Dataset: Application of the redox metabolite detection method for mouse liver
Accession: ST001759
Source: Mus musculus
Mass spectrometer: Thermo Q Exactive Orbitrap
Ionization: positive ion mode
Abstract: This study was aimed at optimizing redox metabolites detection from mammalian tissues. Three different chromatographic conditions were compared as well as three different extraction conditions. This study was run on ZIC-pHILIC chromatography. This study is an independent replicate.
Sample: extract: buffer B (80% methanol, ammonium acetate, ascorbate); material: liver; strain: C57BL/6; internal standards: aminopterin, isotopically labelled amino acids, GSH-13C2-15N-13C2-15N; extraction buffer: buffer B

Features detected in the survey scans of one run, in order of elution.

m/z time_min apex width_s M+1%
121.081 7.42 5.1e4 20 -
177.157 7.42 4.9e4 27 -
159.065 7.42 4.9e4 23 -
269.074 7.42 2.8e4 15 -
217.107 7.42 2.5e4 38 -
208.133 7.42 2.4e4 17 -
169.086 7.42 2.2e4 9 -
70.065 7.44 1.7e5 17 -
226.045 7.44 1.2e5 21 -
90.055 7.44 9.0e4 18 -
160.035 7.44 5.9e4 20 -
138.091 7.44 3.4e4 74 -
222.113 7.44 3.2e4 33 -
177.087 7.44 3.0e4 32 -
117.068 7.44 3.0e4 11 -
131.118 7.44 2.8e4 30 -
333.300 7.44 2.1e4 24 -
119.049 7.47 8.9e4 17 -
116.067 7.47 5.7e4 17 -
248.027 7.47 5.3e4 18 -
200.027 7.47 4.3e4 18 -
116.074 7.47 4.2e4 17 -
273.108 7.47 3.7e4 26 -
348.091 7.47 3.1e4 8 -
588.110 7.47 3.1e4 11 -
494.353 7.47 2.8e4 18 -
580.322 7.47 2.7e4 14 -
158.100 7.47 2.4e4 20 -
180.044 7.47 2.2e4 18 -
378.358 7.47 2.1e4 12 -
123.044 7.49 1.6e5 21 -
323.038 7.49 9.8e4 17 -
147.044 7.49 9.2e4 20 -
247.092 7.49 8.9e4 20 -
329.046 7.49 8.7e4 15 -
314.181 7.49 4.9e4 14 -
476.322 7.49 3.8e4 155 -
82.014 7.49 3.5e4 80 -
304.899 7.49 2.6e4 20 -
187.133 7.49 2.6e4 18 -
